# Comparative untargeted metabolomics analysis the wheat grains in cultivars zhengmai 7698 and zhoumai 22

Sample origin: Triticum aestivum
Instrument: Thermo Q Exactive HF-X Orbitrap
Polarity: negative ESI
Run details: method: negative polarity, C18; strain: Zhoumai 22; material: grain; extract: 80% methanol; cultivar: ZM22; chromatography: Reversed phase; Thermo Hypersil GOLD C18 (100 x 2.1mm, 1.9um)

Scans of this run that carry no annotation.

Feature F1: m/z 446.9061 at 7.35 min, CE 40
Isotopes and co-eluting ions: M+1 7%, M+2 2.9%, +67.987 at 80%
78.9583/2
112.9851/2
118.9650/5
146.9603/50
152.9944/5
174.9304/3
174.9554/100
214.0401/16
242.9436/50
300.9811/4
310.9307/7

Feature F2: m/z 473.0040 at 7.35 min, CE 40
78.0220/12
213.0970/12
214.9858/53
215.0120/100
300.9844/40
412.9918/23
433.0017/12
452.9956/23
472.9979/65

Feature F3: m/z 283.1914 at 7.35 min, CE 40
59.0127/55
108.9904/4
116.9961/4
127.0011/4
176.9969/4
178.9932/4
181.9421/2
194.9883/4
214.9950/5
215.1443/4
215.1668/100
215.1891/15
216.9886/12
221.1912/33
238.8708/3
239.2024/3
242.9898/7
254.9867/3
262.9980/9
265.1852/9
268.0401/3

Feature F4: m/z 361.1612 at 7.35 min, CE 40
79.9566/8
89.0243/38
112.9859/7
125.9249/4
157.0113/33
225.0003/5
225.1889/10
245.1569/5
252.9912/8
265.1805/5
272.9991/7
280.9887/8
290.9930/6
293.1747/100
293.2159/11
300.9916/33
312.9961/5
321.0034/12
340.9937/15

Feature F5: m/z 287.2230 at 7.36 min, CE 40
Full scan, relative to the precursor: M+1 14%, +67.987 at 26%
65.0258/2
79.9887/2
85.0652/4
116.9960/5
150.0111/2
155.1456/10
170.9631/3
170.9876/3
172.9785/2
178.9944/6
182.9893/3
190.9915/5
202.9966/2
206.9891/4
216.9902/5
218.9825/15
226.9959/11
241.2202/5
247.0026/8
266.9914/29
267.1971/2
269.2168/7
287.2231/100

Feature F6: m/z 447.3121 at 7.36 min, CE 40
78.9585/2
112.9856/3
118.9665/4
146.9603/47
152.9955/6
174.9305/3
174.9554/100
242.9434/47
300.9991/8
310.9297/7
429.2999/4
447.3133/14

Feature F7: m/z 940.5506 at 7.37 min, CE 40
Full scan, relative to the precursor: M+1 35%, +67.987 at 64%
235.1790/21
238.9165/22
264.2002/20
300.9826/100
301.0411/35
461.2690/28
785.5190/30
891.7596/23

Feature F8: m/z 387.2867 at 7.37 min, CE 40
54.0589/13
89.0246/13
102.0553/31
112.9847/100
114.9904/55
123.0454/57
179.1100/29
216.9917/17
239.0244/15
301.0038/37
315.1584/100
319.2328/22
326.9899/26
329.0186/15
346.9905/25
348.1602/17
366.9868/26
369.2491/39

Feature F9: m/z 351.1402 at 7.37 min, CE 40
59.0128/36
112.9852/13
178.9948/8
206.9898/7
213.7917/19
213.8173/100
215.1649/52
221.1918/33
247.0033/13
264.9935/9
283.1567/67
283.1954/32
290.9922/26
300.9905/32
302.9877/14
310.9932/10
330.9893/11

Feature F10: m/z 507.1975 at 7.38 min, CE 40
96.9536/9
166.9252/12
213.7706/32
213.8107/57
213.8872/9
279.2359/13
284.9776/14
300.9939/28
303.2396/10
426.9924/11
439.2099/100
446.9960/11
467.0084/11
487.0058/17
507.2047/71

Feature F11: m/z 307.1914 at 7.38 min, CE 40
96.9589/8
102.9557/100
112.9846/14
154.9937/2
170.9458/6
173.0035/2
190.9941/3
202.9958/2
216.9910/3
218.9890/4
226.9944/3
238.9339/5
247.0010/5
259.0025/2
266.9909/12
286.9980/7
289.1836/3
300.9915/3

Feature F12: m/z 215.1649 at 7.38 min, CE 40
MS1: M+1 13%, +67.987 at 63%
59.0127/100
128.9947/2
166.9922/5
194.9874/5
215.1649/60

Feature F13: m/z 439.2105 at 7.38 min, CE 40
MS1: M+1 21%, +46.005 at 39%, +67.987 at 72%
98.0001/3
164.8672/2
166.9245/5
174.9579/3
217.9726/2
300.9898/9
311.8100/2
312.8033/3
358.9900/3
378.9908/4
399.0026/4
419.0043/4
421.2034/11
439.2109/100

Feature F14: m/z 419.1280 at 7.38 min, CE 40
59.0132/22
74.0710/6
112.9857/11
152.9966/16
198.1582/6
215.1647/40
250.9937/7
283.1525/62
283.2642/100
299.6972/6
300.9942/56
358.9975/12
378.9937/10
398.9941/14

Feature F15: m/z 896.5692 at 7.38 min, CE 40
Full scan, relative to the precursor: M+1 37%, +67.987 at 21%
70.0237/22
73.0553/26
180.0240/25
186.0890/22
300.9673/69
301.0099/100
550.2000/23
617.6346/25
689.0401/23
710.2430/30

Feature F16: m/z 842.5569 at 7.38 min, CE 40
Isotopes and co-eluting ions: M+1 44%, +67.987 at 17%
262.1437/36
300.9956/100
302.0730/38
376.8180/35
412.0463/38

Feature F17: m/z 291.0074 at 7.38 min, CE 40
59.0127/12
66.0001/13
71.0497/16
112.9846/74
116.9960/15
119.0867/25
124.0266/13
125.0975/17
154.9746/24
154.9960/17
171.1046/39
174.9564/21
185.1190/21
187.0010/25
202.9940/25
204.9919/37
207.0060/15
223.0022/21
229.1985/21
230.9894/30
240.9913/25
247.1743/38
250.9978/38
271.0018/40
273.1852/100

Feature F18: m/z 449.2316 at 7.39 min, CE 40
78.9580/51
104.0732/5
112.9854/26
144.1203/7
146.1199/6
152.9949/100
174.9571/20
176.9605/6
201.1161/7
244.9508/9
264.9905/7
300.9794/51
302.9902/9
313.2430/21
346.1501/7
381.2294/20
388.9925/11
408.9933/11
428.9969/10
449.2358/64

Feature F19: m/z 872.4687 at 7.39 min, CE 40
66.8848/17
112.9856/23
246.0907/20
300.9745/100
301.0161/48
355.4398/18
361.1126/19
710.3190/37

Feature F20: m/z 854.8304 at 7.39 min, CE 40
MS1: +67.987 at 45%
75.9197/31
173.0452/35
209.0011/36
217.7657/32
300.9769/100
597.8967/33

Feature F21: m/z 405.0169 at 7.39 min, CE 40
70.9353/11
132.9794/11
174.8653/10
183.0752/10
214.2307/41
214.2570/100
240.9917/19
270.1759/10
276.9932/10
301.0041/39
324.9935/17
345.0009/19
364.9926/31
384.9929/27
388.2945/10

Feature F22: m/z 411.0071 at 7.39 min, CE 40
72.0217/13
169.8813/13
236.8942/17
300.9711/27
301.0109/32
302.9889/24
343.2507/17
350.9901/20
371.0082/14
390.9873/27
399.7663/16
411.0032/100

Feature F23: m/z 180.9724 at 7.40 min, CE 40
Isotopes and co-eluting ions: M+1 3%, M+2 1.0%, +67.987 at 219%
59.0127/3
71.0127/3
89.0232/3
101.0231/3
112.9845/100
166.0264/2

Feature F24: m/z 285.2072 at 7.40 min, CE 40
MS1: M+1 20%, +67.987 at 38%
53.0248/3
59.0130/7
78.9585/14
83.0492/4
120.9614/18
148.9563/34
178.9948/10
188.9962/3
214.9948/5
216.2755/15
216.9454/7
216.9900/17
217.1752/4
221.1938/4
224.9989/6
244.9866/16
264.9937/25
267.1987/6
276.3011/3
285.2077/100

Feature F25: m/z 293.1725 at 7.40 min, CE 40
68.9949/7
79.9568/14
89.0232/100
96.9590/96
112.9862/9
157.0110/64
178.9935/11
209.1545/65
214.1755/26
214.2013/96
216.9919/11
220.1483/7
221.1565/9
225.1858/47
236.1104/11
243.1377/11
245.1551/15
252.9914/17
264.9919/8
265.1815/8
273.0007/24
275.2014/55

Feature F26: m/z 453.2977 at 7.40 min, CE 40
112.9846/100
180.9725/23
248.9606/37
316.9470/4
389.2825/3

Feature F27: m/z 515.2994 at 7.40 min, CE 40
118.9655/4
146.9601/39
174.9311/3
174.9553/100
213.7673/5
242.9432/43
310.9307/14
429.3063/4
447.3204/2
515.2988/8

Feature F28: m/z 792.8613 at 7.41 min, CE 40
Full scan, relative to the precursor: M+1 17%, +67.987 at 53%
135.1711/20
148.1488/22
177.1887/20
300.9674/58
301.0097/100
710.0349/42

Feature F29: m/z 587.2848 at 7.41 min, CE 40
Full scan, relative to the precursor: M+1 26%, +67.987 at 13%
78.9585/32
87.9962/7
110.9679/10
110.9759/22
112.9854/18
121.0478/6
150.9547/13
152.9949/40
178.9494/12
178.9654/18
217.1476/53
241.0151/22
271.2277/62
300.9762/9
301.0083/11
383.2432/13
494.4163/8
587.2823/100

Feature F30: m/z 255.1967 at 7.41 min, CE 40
52.0758/3
71.9366/3
78.9584/9
92.9953/10
140.9970/3
142.9930/5
166.9932/7
186.9400/15
187.0019/4
188.7781/4
190.9939/4
194.9892/8
206.9897/3
207.0896/3
214.1745/40
214.2006/10
214.9918/17
235.0012/13
255.1998/100

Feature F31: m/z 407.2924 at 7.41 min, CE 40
55.0026/6
158.1940/6
185.0955/19
213.8308/100
213.8703/8
271.0030/7
290.9862/8
300.9730/14
326.9911/11
346.9979/11
366.9385/6
366.9942/12
387.0022/8
389.2818/41

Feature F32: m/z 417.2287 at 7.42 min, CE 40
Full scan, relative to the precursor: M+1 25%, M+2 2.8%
98.0007/2
99.0084/1
288.9952/1
290.9905/1
299.2063/1
301.0001/3
301.2223/1
311.2426/1
327.2329/6
329.2163/1
329.2545/1
336.9946/1
349.2458/1
355.2274/4
356.9872/1
371.2269/1
373.2389/7
376.9929/1
397.0006/1
399.1649/1
399.2182/6
417.2285/100

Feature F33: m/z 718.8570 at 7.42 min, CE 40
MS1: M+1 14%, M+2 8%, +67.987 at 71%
123.8538/10
178.8113/12
198.7892/9
215.8631/100
300.9718/17
643.0767/9

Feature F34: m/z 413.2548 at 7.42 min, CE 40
85.8750/33
146.9622/48
186.2312/41
300.9749/100
312.9950/39
324.9915/42
352.9895/59
372.9991/50
392.9932/74

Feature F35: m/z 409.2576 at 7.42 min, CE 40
65.9420/18
78.0808/23
89.0877/20
140.8405/22
152.9967/45
164.1299/21
239.2041/27
255.2359/31
280.9913/27
281.2531/97
297.2844/66
301.0210/20
324.2931/23
328.9931/26
341.2688/100
368.9804/32
388.9982/75

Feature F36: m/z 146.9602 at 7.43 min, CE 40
62.3821/30
84.1416/30
116.4908/29
118.9665/100
127.0662/27

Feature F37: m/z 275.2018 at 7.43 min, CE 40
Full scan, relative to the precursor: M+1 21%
64.8976/21
92.9953/36
137.9999/25
178.9943/25
206.8996/58
206.9894/52
211.0001/28
214.9946/51
226.9946/36
235.0033/30
254.9913/100

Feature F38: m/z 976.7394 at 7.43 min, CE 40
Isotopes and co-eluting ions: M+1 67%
78.9584/33
215.9750/100
216.0017/97
255.2346/30
279.2372/87
300.9785/44
301.0123/24
385.2209/18
407.3217/19
473.8085/20
545.1130/21
976.7489/93

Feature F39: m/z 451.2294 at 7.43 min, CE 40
78.9583/25
110.9761/100
112.9856/37
150.9552/20
152.9965/55
178.9494/39
178.9649/40
209.1955/15
214.1450/16
214.1798/53
214.2208/62
274.0185/14
300.9983/44
308.3046/14
309.2014/15
315.2594/50
383.2483/47
390.9875/20
410.9956/20
430.9989/22

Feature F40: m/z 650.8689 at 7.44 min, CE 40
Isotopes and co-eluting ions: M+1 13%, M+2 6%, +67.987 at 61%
66.9081/26
174.9568/49
188.1317/24
217.2453/89
217.2728/100
242.9488/26
283.8303/23
300.9850/53
473.8286/24
